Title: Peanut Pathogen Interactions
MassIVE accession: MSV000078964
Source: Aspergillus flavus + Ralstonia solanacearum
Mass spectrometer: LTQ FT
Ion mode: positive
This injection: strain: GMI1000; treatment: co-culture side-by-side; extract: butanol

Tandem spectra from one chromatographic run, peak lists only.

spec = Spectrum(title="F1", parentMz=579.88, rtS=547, mzs=[561.2053, 562.1695, 535.1682, 547.3812, 521.2094, 463.1634, 519.1151, 533.1833, 437.0952, 562.9320, 548.7616, 517.1672, 507.3666, 537.1124, 520.0126, 477.2054, 510.9116, 417.1216, 479.1291, 464.1486, 419.2073, 551.0908, 473.1921, 549.8745, 482.1616, 466.2191, 391.2088, 543.1270, 534.1388, 491.3054, 505.3399, 511.8915, 449.2312, 536.1013, 451.2536, 522.1104], intensities=[999, 484, 420, 330, 259, 242, 242, 214, 142, 140, 129, 119, 117, 111, 107, 107, 104, 103, 99, 97, 95, 93, 93, 89, 82, 81, 80, 78, 74, 72, 71, 70, 69, 69, 68, 67])

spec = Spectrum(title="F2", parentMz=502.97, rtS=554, mzs=[484.2186, 485.1522, 308.0946, 331.1380, 458.2106, 447.1016, 464.2150, 459.1845, 456.2039, 442.1334, 461.2702, 442.9626, 472.1161, 415.0558, 474.0924, 371.1050, 466.1638, 493.3292, 445.1174, 340.0230, 457.0594, 414.2153, 383.0288, 281.1470, 389.2525, 361.0369, 473.0350, 431.1360, 467.0967, 387.1295, 382.1895, 309.1264, 435.0616, 430.1240, 402.0833, 403.3174], intensities=[999, 744, 643, 378, 344, 254, 225, 213, 210, 197, 190, 174, 168, 155, 141, 140, 136, 133, 128, 123, 119, 113, 108, 105, 104, 103, 102, 101, 96, 95, 95, 93, 92, 89, 86, 84])

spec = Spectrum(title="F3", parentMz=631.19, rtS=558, mzs=[613.0331, 612.1967, 571.0273, 595.2958, 586.2554, 288.1695, 585.1893, 584.0103, 510.3161, 459.2054, 614.1246, 570.0837, 511.1454, 594.4257, 561.9078, 408.1803, 488.0956, 365.1034, 587.3384, 489.0271, 569.2736, 289.0285, 443.1172, 409.0947, 468.1956, 621.2585, 543.2490, 544.7581, 517.2002, 557.0154, 600.3083, 513.2197, 568.1974, 499.0926, 509.5507, 450.1377], intensities=[999, 738, 194, 170, 167, 165, 164, 138, 137, 131, 117, 113, 109, 109, 105, 99, 97, 93, 88, 82, 79, 78, 77, 72, 69, 68, 67, 66, 64, 63, 62, 59, 58, 57, 56, 54])

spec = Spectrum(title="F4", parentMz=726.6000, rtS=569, mzs=[708.2352, 709.1805, 682.3851, 690.1885, 683.3705, 552.0713, 665.9574, 680.3607, 579.2855, 657.9783, 704.1853, 684.2746, 610.2546, 620.1137, 655.2739, 584.0771, 624.2411, 707.6068, 611.3772, 595.1688, 606.2670, 679.5347, 668.8253, 641.5311, 498.0925, 667.8004, 659.1486, 639.3038, 716.8210, 651.4200, 666.8278, 714.1829, 640.8365, 650.3838, 691.4021, 523.1713], intensities=[999, 357, 256, 194, 180, 163, 145, 138, 131, 123, 103, 103, 102, 101, 98, 98, 89, 88, 87, 82, 77, 75, 72, 69, 68, 67, 66, 66, 65, 61, 61, 59, 59, 59, 58, 55])

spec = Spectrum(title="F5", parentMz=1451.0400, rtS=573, mzs=[1430.3868, 1419.5143, 1420.8368, 1384.3997, 1368.1434, 1428.9121, 1438.9211, 1412.1741, 1350.2720, 1372.4636, 1333.8308, 1053.4186, 1432.7401, 1413.0541, 1431.8536, 1393.9075, 815.6104, 1240.7300, 1083.7568, 983.1180, 1414.3429, 1405.6475, 1403.4474, 1144.0959, 1411.0854, 859.4824, 1406.9822, 1124.4617, 1442.3171, 1366.6161, 1446.0164, 1035.5511, 1268.6731, 1125.2834, 1360.6161, 805.5383], intensities=[999, 957, 921, 771, 702, 658, 646, 580, 462, 448, 441, 440, 377, 348, 305, 294, 279, 269, 266, 263, 261, 252, 250, 238, 229, 222, 220, 218, 203, 199, 193, 181, 149, 131, 122, 104])

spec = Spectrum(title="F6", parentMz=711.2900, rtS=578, mzs=[693.2534, 679.2836, 692.4144, 667.3101, 651.2045, 666.1890, 664.8067, 636.4032, 653.2708, 674.4518, 591.3307, 549.2079, 642.8659, 592.2214, 650.5963, 594.3316, 652.2871, 694.2907, 680.3569, 551.1615, 525.2439, 621.3047, 638.8373, 595.2883, 662.3754, 477.4418, 604.2780, 527.1552, 369.0688, 681.2838, 535.3971, 568.7336, 648.2256, 649.4986, 545.2158, 691.7560], intensities=[999, 560, 472, 431, 288, 222, 181, 170, 162, 151, 117, 97, 93, 92, 91, 90, 86, 86, 78, 78, 78, 78, 75, 72, 69, 69, 63, 62, 62, 61, 57, 57, 57, 57, 56, 56])

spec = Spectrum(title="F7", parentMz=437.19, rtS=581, mzs=[303.0839, 419.1579, 219.0246, 418.2026, 391.0334, 393.1770, 363.1395, 377.1814, 369.0282, 337.1117, 407.2048, 376.2466, 331.0080, 338.9382, 304.1490, 392.2414, 420.2966, 257.0380, 427.4465, 306.1358, 405.2111, 401.2603, 321.1549, 362.1262, 375.1259, 275.1146, 320.1280, 404.2740, 390.3085, 322.2054, 259.0741, 380.2551, 176.9626, 250.1765, 194.1285, 300.8983], intensities=[999, 563, 486, 313, 254, 211, 163, 128, 120, 105, 101, 90, 86, 59, 58, 57, 57, 54, 49, 48, 47, 45, 45, 42, 41, 40, 40, 40, 40, 39, 38, 37, 36, 35, 34, 33])

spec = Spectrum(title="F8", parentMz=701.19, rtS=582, mzs=[683.2805, 682.3073, 656.3701, 657.3623, 655.0703, 559.0149, 641.1583, 538.9624, 691.5222, 665.3688, 586.4991, 684.2655, 629.2173, 632.9320, 664.2945, 498.3128, 402.2092, 503.3101, 678.4550, 644.2531, 565.1764, 573.2471, 581.1118, 478.8958, 672.8252, 640.4226, 595.3544, 570.4298, 658.3947, 585.2917, 244.1550, 603.5546, 555.2413, 301.2073, 627.3208, 642.0064], intensities=[999, 602, 280, 264, 192, 174, 135, 116, 109, 104, 94, 92, 91, 87, 87, 82, 80, 78, 77, 77, 77, 75, 74, 73, 73, 72, 71, 70, 70, 68, 67, 64, 63, 58, 56, 56])

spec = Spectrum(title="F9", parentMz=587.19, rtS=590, mzs=[568.2730, 527.1285, 569.1361, 528.1713, 551.2169, 558.2354, 542.2413, 570.4556, 540.1459, 541.1101, 519.0050, 475.2462, 543.2277, 529.1223, 499.2211, 445.1609, 550.1940, 559.2114, 448.7045, 466.9462, 385.3162, 455.1234, 487.2888, 424.2069, 466.3060, 556.2905, 496.1474, 544.3324, 468.2217, 552.2997, 364.9919, 489.2516, 501.1757, 425.1999, 457.3278, 444.1517], intensities=[999, 930, 753, 579, 496, 254, 244, 214, 205, 197, 153, 151, 146, 135, 129, 118, 113, 107, 99, 99, 93, 85, 84, 82, 79, 78, 76, 75, 75, 74, 74, 73, 73, 72, 72, 72])
